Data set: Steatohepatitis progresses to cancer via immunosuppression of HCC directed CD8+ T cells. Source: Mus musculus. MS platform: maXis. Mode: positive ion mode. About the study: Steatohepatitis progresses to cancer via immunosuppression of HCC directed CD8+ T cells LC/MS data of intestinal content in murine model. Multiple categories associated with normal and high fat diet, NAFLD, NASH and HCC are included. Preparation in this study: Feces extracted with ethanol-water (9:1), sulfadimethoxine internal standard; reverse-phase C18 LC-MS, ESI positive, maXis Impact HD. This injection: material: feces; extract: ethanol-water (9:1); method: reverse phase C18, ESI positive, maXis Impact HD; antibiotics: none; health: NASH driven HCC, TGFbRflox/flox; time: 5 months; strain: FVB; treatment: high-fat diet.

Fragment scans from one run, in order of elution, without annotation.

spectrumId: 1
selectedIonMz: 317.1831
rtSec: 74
peak_list:
  102.0560: 23
  129.0635: 32
  130.0856: 23
  143.0428: 23
  143.1170: 36
  173.1254: 36
  183.1158: 27
  198.1536: 28
  198.9992: 26
  201.0859: 50
  201.1252: 37
  205.0829: 29
  217.1173: 100
  238.0770: 23
  259.0137: 25
  299.1580: 45
  302.1187: 31
  317.1812: 74

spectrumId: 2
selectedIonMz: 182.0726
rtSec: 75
peak_list:
  97.9709: 11
  98.9750: 12
  113.9620: 18
  123.0453: 13
  124.0753: 9
  128.9364: 9
  131.9757: 19
  140.0730: 6
  141.9575: 43
  154.0666: 6
  155.0598: 8
  159.9352: 7
  159.9707: 100
  160.9805: 10
  165.0416: 7
  176.8837: 6
  177.9780: 17
  178.9854: 7

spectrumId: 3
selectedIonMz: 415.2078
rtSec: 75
peak_list:
  119.0372: 14
  120.0824: 27
  126.0546: 50
  137.0439: 81
  138.0511: 27
  166.0840: 22
  168.0702: 21
  186.0765: 57
  192.1058: 15
  204.0450: 18
  204.0857: 72
  225.1115: 14
  249.1028: 15
  250.1290: 100
  251.1299: 27
  301.0171: 13
  395.1663: 15
  413.1688: 15

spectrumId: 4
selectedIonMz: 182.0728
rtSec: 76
peak_list:
  84.0830: 11
  95.9773: 12
  97.9697: 38
  110.0689: 11
  113.9584: 12
  121.0988: 12
  122.9969: 10
  131.9743: 47
  136.0753: 11
  141.9588: 100
  144.0754: 9
  148.9726: 10
  152.0136: 14
  154.0493: 11
  157.9738: 17
  158.9784: 9
  159.9680: 100
  182.0722: 55

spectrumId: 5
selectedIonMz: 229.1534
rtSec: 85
peak_list:
  83.0631: 11
  84.0820: 22
  98.9789: 15
  101.0733: 16
  116.0699: 12
  130.0402: 9
  136.0739: 14
  141.0933: 9
  147.1099: 12
  157.1320: 9
  162.0085: 13
  184.1001: 12
  187.0805: 12
  205.0902: 11
  212.0876: 45
  212.1235: 10
  222.1210: 11
  229.1560: 100

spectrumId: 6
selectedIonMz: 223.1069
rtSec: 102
peak_list:
  86.0986: 5
  120.0815: 100
  121.0830: 14
  129.1016: 16
  130.0650: 4
  131.0472: 3
  149.0632: 3
  151.0889: 3
  166.0856: 76
  176.1204: 3
  177.1033: 24
  197.0978: 4
  199.1405: 5
  215.1196: 3
  223.1053: 57

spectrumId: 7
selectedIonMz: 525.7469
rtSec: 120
peak_list:
  75.0483: 4
  86.0962: 5
  110.0720: 7
  120.0820: 6
  133.0631: 4
  181.1034: 5
  213.0871: 7
  230.1131: 100
  231.1198: 9
  235.1158: 3
  253.0943: 13
  265.1137: 7
  281.0957: 5
  284.1464: 5
  359.1571: 5
  411.1938: 4
  523.2487: 6
  525.7527: 19

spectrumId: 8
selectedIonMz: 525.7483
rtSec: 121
peak_list:
  75.0464: 7
  84.0831: 6
  110.0721: 6
  120.0794: 11
  156.0765: 7
  181.1045: 7
  213.0851: 14
  230.1125: 100
  231.1099: 9
  253.0913: 31
  265.1160: 10
  281.0963: 6
  282.1278: 6
  284.1489: 9
  342.1671: 7
  454.2271: 5
  523.2435: 12
  525.7469: 20

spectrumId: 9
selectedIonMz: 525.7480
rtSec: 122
peak_list:
  84.0469: 14
  116.0704: 15
  120.0816: 19
  129.1037: 25
  136.0774: 18
  156.0776: 16
  171.1518: 16
  213.0849: 18
  230.1132: 100
  231.1194: 20
  253.0916: 22
  295.1581: 16
  313.1837: 16
  325.1895: 14
  359.1603: 19
  411.1973: 15
  523.2388: 14
  524.2203: 16

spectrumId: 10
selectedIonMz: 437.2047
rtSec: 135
peak_list:
  86.1008: 68
  104.0531: 79
  116.0705: 34
  120.0839: 32
  129.1042: 43
  136.0777: 41
  166.0684: 30
  213.1199: 32
  227.1039: 32
  230.1184: 36
  263.1345: 50
  288.1013: 43
  306.1072: 35
  323.1689: 31
  419.1913: 49
  435.2183: 36
  435.2604: 30
  437.2044: 100

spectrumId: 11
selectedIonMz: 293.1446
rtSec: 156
peak_list:
  86.0974: 11
  116.0718: 10
  118.0733: 12
  127.1523: 9
  130.0630: 14
  132.1124: 8
  146.0583: 11
  149.1071: 11
  161.0679: 12
  166.0956: 9
  180.0609: 23
  223.0261: 18
  227.1061: 12
  247.1696: 9
  248.1380: 9
  251.0753: 11
  275.1056: 13
  293.1447: 100

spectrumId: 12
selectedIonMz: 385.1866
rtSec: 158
peak_list:
  86.0981: 20
  106.0673: 6
  116.0725: 12
  123.0576: 23
  127.0897: 9
  136.0764: 7
  151.9828: 12
  155.0418: 6
  155.0820: 36
  187.1047: 6
  189.1285: 6
  240.1634: 7
  263.1381: 60
  268.1666: 24
  270.1746: 6
  367.2206: 7
  383.2230: 21
  385.1870: 100

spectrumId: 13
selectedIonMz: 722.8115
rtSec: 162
peak_list:
  86.0982: 6
  155.0800: 8
  182.0824: 11
  187.1438: 64
  188.1443: 14
  197.1277: 6
  201.1205: 7
  215.1359: 21
  217.0914: 8
  219.1365: 14
  227.1002: 7
  231.0992: 7
  234.1249: 13
  302.1727: 11
  514.2852: 9
  719.3508: 8
  720.3771: 10
  722.8091: 100

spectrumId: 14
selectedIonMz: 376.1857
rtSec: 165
peak_list:
  84.0844: 5
  86.0989: 12
  116.0717: 8
  120.0807: 7
  199.1757: 4
  202.1230: 8
  215.1401: 8
  227.1758: 4
  230.1131: 4
  233.1296: 5
  243.1327: 8
  244.1363: 6
  279.1313: 12
  291.1938: 15
  291.6908: 5
  374.1719: 7
  374.2272: 11
  376.1836: 100

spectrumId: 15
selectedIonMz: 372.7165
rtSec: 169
peak_list:
  84.0791: 11
  86.0971: 100
  87.1020: 16
  116.0721: 12
  120.0824: 16
  129.1049: 15
  132.1014: 40
  241.1278: 11
  245.1879: 14
  246.0873: 12
  263.1386: 32
  271.2037: 11
  279.1338: 20
  291.1954: 24
  307.1647: 13
  358.1607: 13
  370.1895: 12
  372.7202: 13

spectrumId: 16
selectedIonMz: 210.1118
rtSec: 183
peak_list:
  95.0799: 16
  120.0866: 12
  123.0808: 12
  124.0565: 11
  124.0774: 78
  133.1002: 9
  144.0009: 13
  151.1092: 29
  164.1168: 11
  165.0989: 15
  166.1279: 18
  177.0464: 20
  178.0954: 17
  187.0734: 14
  192.1001: 18
  200.0794: 12
  200.1401: 17
  210.1101: 100

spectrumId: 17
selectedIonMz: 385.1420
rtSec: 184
peak_list:
  120.0816: 3
  124.0767: 9
  180.1016: 91
  181.1045: 9
  303.1694: 100
  304.1723: 18

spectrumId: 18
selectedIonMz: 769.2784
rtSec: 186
peak_list:
  116.0702: 8
  124.0771: 7
  180.1022: 100
  181.1017: 8
  213.1210: 6
  217.1203: 12
  230.1518: 6
  303.1702: 99
  304.1724: 33
  313.1102: 6
  325.1510: 6
  385.1475: 22
  386.1420: 6
  410.1681: 11
  605.3319: 12
  606.3403: 7
  687.3013: 7
  767.3752: 6

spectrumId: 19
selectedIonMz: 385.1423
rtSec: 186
peak_list:
  98.0603: 4
  116.0717: 12
  124.0763: 8
  126.0559: 5
  180.1020: 67
  181.1063: 5
  245.1278: 8
  260.1255: 3
  273.1243: 8
  303.1697: 100
  304.1731: 20

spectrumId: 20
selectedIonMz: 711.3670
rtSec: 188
peak_list:
  129.1045: 25
  173.0941: 21
  180.1024: 59
  201.1231: 81
  213.1237: 41
  229.1182: 22
  303.1714: 100
  313.1188: 45
  343.1697: 29
  344.1433: 33
  385.1456: 24
  410.1658: 74
  411.1699: 37
  616.3308: 22
  632.3361: 29
  651.8405: 24
  702.3640: 32
  711.3597: 38

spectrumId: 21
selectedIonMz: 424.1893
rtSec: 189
peak_list:
  124.0750: 11
  138.0914: 4
  179.0896: 4
  180.1013: 100
  181.1057: 12
  303.1681: 67
  304.1760: 8
  310.1736: 4
  359.1306: 3
  377.1369: 4

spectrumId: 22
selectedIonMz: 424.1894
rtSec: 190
peak_list:
  116.0722: 5
  124.0766: 7
  138.0892: 4
  167.0691: 9
  180.1013: 79
  181.1014: 5
  303.1702: 100
  304.1715: 13
  359.1299: 4
  377.1346: 5
  381.2270: 4
  422.1654: 5
  424.1870: 7

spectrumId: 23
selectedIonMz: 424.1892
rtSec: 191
peak_list:
  86.0964: 5
  120.0814: 5
  124.0766: 18
  167.0700: 5
  180.1021: 100
  181.1011: 7
  219.1352: 4
  303.1693: 95
  304.1733: 10
  369.2401: 4
  377.1410: 4
  381.2307: 3
  422.1879: 7
  422.2092: 6

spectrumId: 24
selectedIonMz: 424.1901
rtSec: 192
peak_list:
  86.0981: 4
  116.0730: 5
  120.0818: 3
  124.0752: 14
  136.0730: 3
  138.0926: 4
  145.0640: 4
  167.0681: 9
  180.1029: 100
  181.1058: 21
  229.1592: 4
  303.1698: 84
  304.1689: 19
  305.1756: 5
  369.2288: 4
  411.1033: 3
  422.2235: 5
  424.1847: 8

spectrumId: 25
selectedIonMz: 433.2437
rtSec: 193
peak_list:
  86.0977: 17
  120.0800: 20
  137.0568: 10
  169.0958: 11
  203.0782: 10
  229.1527: 27
  230.1544: 10
  235.1497: 13
  236.1269: 31
  237.1300: 14
  253.1513: 16
  263.1365: 100
  264.1404: 46
  267.1693: 13
  414.2307: 12
  415.2206: 25
  431.2152: 24
  433.2407: 52

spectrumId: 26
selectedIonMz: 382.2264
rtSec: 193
peak_list:
  86.0981: 19
  87.0610: 6
  88.0400: 6
  116.0713: 20
  120.0817: 8
  124.0763: 8
  132.1011: 12
  157.1391: 6
  180.1021: 75
  181.1053: 8
  260.0579: 9
  303.1686: 100
  353.1927: 7
  362.1711: 6
  363.2116: 6
  373.2205: 15
  380.1831: 15
  382.2271: 20

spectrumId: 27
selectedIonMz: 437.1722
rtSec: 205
peak_list:
  180.1040: 12
  211.1438: 3
  215.1360: 4
  305.1877: 5
  306.0490: 6
  316.0625: 5
  318.0478: 6
  323.0948: 6
  326.2045: 4
  346.0735: 3
  348.0899: 4
  349.0681: 8
  366.0981: 4
  378.0970: 42
  379.1001: 12
  420.1435: 40
  421.1480: 10
  437.1722: 100

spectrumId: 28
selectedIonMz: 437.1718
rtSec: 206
peak_list:
  180.0978: 8
  211.1449: 4
  229.1563: 5
  277.0849: 4
  293.0698: 4
  306.0518: 8
  316.0623: 5
  318.0484: 6
  323.1008: 8
  326.2181: 5
  346.0724: 6
  349.0677: 9
  378.0962: 75
  379.1000: 12
  420.1472: 35
  421.1471: 12
  435.2223: 10
  437.1772: 100

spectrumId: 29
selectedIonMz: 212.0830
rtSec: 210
peak_list:
  95.0859: 4
  112.9961: 4
  116.0726: 11
  133.1045: 4
  135.1144: 4
  145.0678: 4
  148.0802: 3
  151.0730: 3
  160.1195: 3
  171.0525: 4
  177.0745: 4
  179.1488: 4
  180.1519: 4
  187.0032: 5
  200.0862: 4
  203.0796: 6
  205.0160: 7
  212.0817: 100

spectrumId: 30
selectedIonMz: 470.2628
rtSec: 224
peak_list:
  86.0972: 6
  156.0790: 11
  180.1018: 11
  211.1247: 6
  225.1401: 6
  229.1527: 8
  271.1409: 7
  277.2162: 7
  285.1600: 15
  343.0967: 6
  343.1609: 8
  344.1685: 34
  345.1799: 77
  346.1828: 16
  433.2688: 8
  468.2469: 28
  468.3008: 9
  470.2633: 100

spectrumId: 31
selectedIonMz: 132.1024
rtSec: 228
peak_list:
  86.0983: 100
  87.1005: 7
  113.9631: 10
  114.9505: 6
  132.1014: 94

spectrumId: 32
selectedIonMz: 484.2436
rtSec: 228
peak_list:
  110.0746: 5
  151.0756: 5
  197.0850: 5
  227.1111: 5
  243.0820: 7
  257.1838: 6
  261.0965: 5
  269.1283: 9
  281.1263: 5
  286.1323: 5
  299.1380: 10
  341.1459: 7
  359.1599: 100
  360.1642: 18
  481.2417: 6
  482.2300: 8
  482.2742: 10
  484.2467: 55

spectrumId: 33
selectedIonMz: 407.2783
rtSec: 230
peak_list:
  83.0854: 14
  157.0997: 18
  169.0874: 14
  177.0563: 27
  197.1310: 14
  231.1375: 13
  231.1685: 14
  351.2052: 13
  353.2489: 53
  370.2595: 24
  371.1165: 15
  371.2553: 100
  375.2116: 13
  387.2521: 25
  389.2746: 56
  390.2753: 14
  405.2192: 14
  405.2551: 25

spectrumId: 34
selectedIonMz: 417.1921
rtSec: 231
peak_list:
  180.1020: 100
  183.1115: 20
  221.1531: 21
  248.1311: 23
  291.1038: 32
  294.1351: 35
  305.1887: 43
  317.2084: 28
  319.2236: 93
  320.2254: 25
  328.7066: 25
  383.2160: 29
  397.2049: 22
  399.1877: 20
  400.2209: 23
  401.1950: 23
  415.1565: 35
  415.2442: 26

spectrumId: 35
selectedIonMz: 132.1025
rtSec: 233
peak_list:
  86.0979: 100
  98.0207: 9
  105.0711: 9
  132.1023: 100

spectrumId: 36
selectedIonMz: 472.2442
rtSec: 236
peak_list:
  129.1031: 9
  162.0947: 5
  168.0629: 9
  180.1018: 100
  181.1074: 13
  201.1274: 5
  229.1543: 11
  247.0861: 5
  277.2159: 5
  303.1672: 31
  347.1586: 45
  348.1638: 8
  351.1827: 8
  370.1827: 6
  451.1613: 11
  469.3104: 7
  470.1659: 8
  472.2412: 45

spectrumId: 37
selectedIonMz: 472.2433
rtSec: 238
peak_list:
  180.1016: 100
  181.1037: 15
  196.1296: 6
  199.1135: 7
  201.1206: 5
  229.1563: 9
  303.1687: 41
  304.1717: 6
  347.1612: 33
  348.1629: 9
  375.2264: 7
  391.2021: 7
  451.1629: 10
  452.1593: 6
  469.3059: 10
  470.2307: 10
  470.3107: 13
  472.2450: 61

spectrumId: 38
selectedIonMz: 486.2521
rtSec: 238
peak_list:
  86.0978: 36
  120.0813: 31
  180.0984: 33
  203.0475: 31
  204.0501: 34
  241.1224: 55
  345.1379: 38
  347.1297: 35
  349.1332: 39
  359.1631: 42
  360.1465: 30
  361.1666: 33
  413.8944: 38
  483.2174: 29
  483.2616: 35
  484.2033: 62
  484.3015: 36
  486.2576: 100

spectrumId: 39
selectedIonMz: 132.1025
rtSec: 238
peak_list:
  86.0981: 88
  113.9598: 10
  121.9986: 5
  126.9962: 4
  127.0312: 8
  132.1024: 100

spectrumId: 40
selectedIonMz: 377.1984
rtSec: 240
peak_list:
  97.0645: 18
  99.0831: 32
  104.0494: 17
  117.0728: 16
  135.1148: 22
  151.1133: 79
  163.1105: 23
  168.1029: 17
  175.1141: 18
  179.1419: 41
  180.1478: 23
  189.1116: 24
  209.1119: 19
  227.1316: 31
  245.1391: 28
  277.2148: 100
  295.2242: 93
  375.1686: 22

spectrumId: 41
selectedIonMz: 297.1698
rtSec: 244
peak_list:
  83.0877: 17
  110.0581: 22
  124.0765: 41
  125.0851: 27
  126.0913: 100
  127.0938: 13
  136.0747: 21
  164.0738: 18
  166.0933: 16
  211.1207: 17
  215.1469: 14
  269.1310: 22
  277.2101: 12
  285.0902: 14
  285.1569: 26
  295.1153: 15
  295.1469: 16
  297.1708: 67

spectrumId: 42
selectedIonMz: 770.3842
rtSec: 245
peak_list:
  167.0772: 10
  180.1014: 26
  195.0931: 10
  199.1809: 14
  207.0761: 20
  212.1039: 18
  354.1478: 12
  364.1315: 10
  382.2047: 19
  425.1770: 12
  441.2737: 10
  593.3289: 15
  692.3281: 23
  695.8710: 11
  735.3523: 29
  736.3573: 19
  768.4888: 18
  770.3843: 100

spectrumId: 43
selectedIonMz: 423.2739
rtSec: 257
peak_list:
  95.0864: 31
  211.1416: 28
  225.1616: 37
  229.1623: 30
  251.1436: 30
  335.2416: 40
  351.2269: 47
  369.2480: 89
  385.2446: 31
  387.2528: 87
  389.2648: 67
  403.2515: 31
  404.2482: 33
  405.2616: 100
  406.2637: 47
  421.2121: 44
  421.2558: 30
  423.2706: 57

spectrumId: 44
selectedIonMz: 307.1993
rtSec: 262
peak_list:
  105.0686: 12
  107.0895: 9
  122.0977: 35
  138.0903: 10
  144.0818: 45
  164.1081: 16
  166.0361: 10
  180.0992: 13
  182.0910: 11
  182.1181: 100
  183.1230: 29
  231.0897: 11
  231.1814: 9
  247.1795: 11
  283.0855: 10
  283.1775: 11
  289.1631: 11
  307.2001: 68

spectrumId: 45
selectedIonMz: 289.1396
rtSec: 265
peak_list:
  81.0699: 9
  83.0490: 20
  106.0252: 13
  114.1352: 14
  135.1172: 10
  143.0840: 10
  147.0792: 9
  166.0773: 12
  181.9828: 10
  193.0446: 11
  208.0698: 16
  211.0966: 12
  255.1417: 13
  262.0841: 12
  263.1433: 12
  264.0459: 9
  274.1506: 12
  289.1387: 100

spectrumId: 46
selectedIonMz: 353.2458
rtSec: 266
peak_list:
  131.0855: 18
  143.0834: 14
  145.1007: 17
  169.1015: 26
  183.1159: 21
  211.1451: 22
  227.1802: 16
  237.1594: 14
  247.1691: 18
  253.1555: 27
  299.2108: 16
  323.0971: 19
  335.2317: 25
  336.2642: 19
  340.1771: 16
  351.1701: 16
  351.2077: 30
  353.2423: 100

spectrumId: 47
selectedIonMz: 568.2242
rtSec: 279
peak_list:
  355.2580: 7
  373.2686: 6
  393.2078: 15
  394.2149: 7
  411.2206: 37
  412.2248: 16
  429.2310: 23
  430.2355: 8
  447.2399: 29
  465.2495: 9
  491.1797: 5
  509.1856: 9
  527.1996: 39
  528.2002: 10
  529.2029: 8
  545.2087: 100
  546.2162: 18
  547.2073: 8

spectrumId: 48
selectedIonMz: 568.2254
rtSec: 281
peak_list:
  355.2629: 9
  393.2108: 24
  411.2213: 64
  412.2237: 18
  429.2293: 43
  430.2374: 14
  447.2416: 29
  448.2375: 12
  465.2508: 11
  469.2943: 6
  491.1738: 7
  509.1852: 13
  510.1941: 7
  527.1973: 73
  528.2006: 21
  545.2094: 100
  546.2116: 23
  547.2104: 15

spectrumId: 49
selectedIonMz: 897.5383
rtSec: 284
peak_list:
  353.2491: 14
  355.2619: 96
  356.2661: 23
  369.2399: 7
  371.2567: 27
  372.2605: 8
  373.2733: 100
  374.2772: 30
  387.2514: 15
  389.2666: 23
  391.2852: 14
  405.2637: 16
  406.2705: 6
  407.2758: 28
  408.2814: 8
  797.5595: 8
  799.5677: 11
  800.5770: 9

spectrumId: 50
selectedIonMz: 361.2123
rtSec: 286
peak_list:
  95.0902: 16
  116.0720: 53
  121.0603: 21
  157.0995: 17
  165.0873: 55
  202.1183: 62
  223.1688: 22
  229.1555: 26
  230.1156: 100
  231.1200: 18
  245.0825: 37
  263.2314: 17
  301.1454: 76
  341.2050: 21
  347.1555: 26
  359.2928: 18
  359.3744: 17
  361.2167: 52

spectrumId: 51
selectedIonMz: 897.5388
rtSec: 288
peak_list:
  247.1704: 6
  261.1839: 8
  353.2476: 4
  355.2621: 56
  356.2641: 14
  371.2542: 8
  372.2613: 3
  373.2730: 100
  374.2755: 23
  375.2781: 5
  389.2676: 5
  391.2801: 8
  407.2801: 9
  781.5697: 4
  799.5714: 20
  800.5735: 9
  801.5846: 4
  897.5334: 3

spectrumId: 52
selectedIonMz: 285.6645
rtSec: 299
peak_list:
  191.0966: 9
  197.1073: 13
  206.1150: 29
  215.1210: 30
  224.1234: 100
  225.1246: 10
  233.1276: 62
  242.1348: 63
  251.0904: 10
  251.1418: 51
  252.1444: 13
  260.1064: 9
  260.1425: 59
  262.9970: 8
  263.1532: 51
  272.1560: 67
  274.1537: 29
  283.1648: 11

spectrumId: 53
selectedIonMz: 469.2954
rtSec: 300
peak_list:
  355.2654: 64
  356.2646: 23
  410.2564: 46
  411.2196: 36
  419.2632: 53
  419.7649: 24
  428.2700: 20
  429.2303: 63
  430.2304: 16
  431.2764: 17
  446.2779: 58
  446.7810: 16
  447.2411: 100
  448.2452: 24
  448.7849: 16
  457.7872: 58
  465.2510: 75
  466.2564: 19

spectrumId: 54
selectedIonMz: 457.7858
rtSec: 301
peak_list:
  181.1049: 8
  195.1040: 10
  279.2349: 9
  323.2123: 8
  344.2157: 14
  355.2703: 11
  362.2332: 100
  363.2320: 27
  369.2397: 9
  390.2269: 13
  392.2322: 9
  408.2312: 15
  420.2136: 11
  438.2247: 15
  438.2507: 10
  455.2287: 11
  455.2695: 11
  456.2425: 78

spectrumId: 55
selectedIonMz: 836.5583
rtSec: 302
peak_list:
  337.2526: 5
  355.2621: 42
  356.2657: 8
  373.2733: 30
  374.2773: 8
  391.2825: 5
  426.3198: 14
  429.2329: 10
  429.2617: 7
  431.2764: 100
  432.2802: 22
  447.2418: 16
  465.2518: 25
  466.2582: 5
  632.4132: 40
  632.9156: 28
  633.4148: 12
  836.5580: 36

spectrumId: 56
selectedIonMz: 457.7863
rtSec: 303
peak_list:
  111.9448: 8
  128.0729: 9
  146.0257: 12
  162.1349: 8
  188.1052: 9
  227.1366: 8
  317.2551: 8
  339.1699: 8
  355.2682: 10
  362.2335: 100
  363.2339: 30
  410.2401: 17
  426.2571: 16
  429.1935: 9
  438.2394: 10
  439.2737: 9
  442.2965: 9
  456.2388: 76

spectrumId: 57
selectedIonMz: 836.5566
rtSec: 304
peak_list:
  353.2458: 16
  355.2605: 43
  356.2650: 19
  371.2556: 9
  373.2714: 30
  389.2668: 13
  424.3036: 9
  426.3257: 9
  429.2580: 14
  431.2776: 100
  432.2788: 16
  447.2420: 22
  448.2447: 10
  465.2518: 25
  632.4108: 18
  632.9144: 27
  633.4143: 9
  836.5617: 31

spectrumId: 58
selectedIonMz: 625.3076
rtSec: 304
peak_list:
  148.0786: 18
  150.0920: 14
  166.0861: 10
  273.1536: 12
  275.1762: 11
  289.1396: 10
  291.1657: 13
  293.1816: 14
  333.1230: 22
  335.1404: 16
  355.2510: 10
  373.2710: 19
  375.1332: 18
  498.2028: 10
  500.2211: 50
  622.0219: 10
  623.2963: 57
  625.3052: 100

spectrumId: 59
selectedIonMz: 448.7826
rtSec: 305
peak_list:
  271.2020: 30
  353.2465: 41
  355.2617: 100
  371.2562: 45
  373.2739: 42
  374.2785: 37
  389.2687: 46
  395.2946: 31
  409.2549: 26
  409.7560: 27
  413.3019: 49
  414.3321: 35
  418.2577: 34
  419.2615: 27
  428.2694: 27
  431.3127: 29
  431.3633: 26
  447.2448: 79

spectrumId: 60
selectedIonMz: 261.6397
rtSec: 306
peak_list:
  118.0646: 12
  161.0287: 15
  162.0852: 11
  171.0258: 12
  184.0773: 11
  185.1317: 17
  193.0381: 11
  205.1108: 19
  206.1132: 12
  207.1109: 13
  211.9367: 17
  214.1093: 39
  223.1159: 17
  224.1113: 11
  232.1218: 71
  241.1244: 100
  244.1226: 12
  250.1353: 44
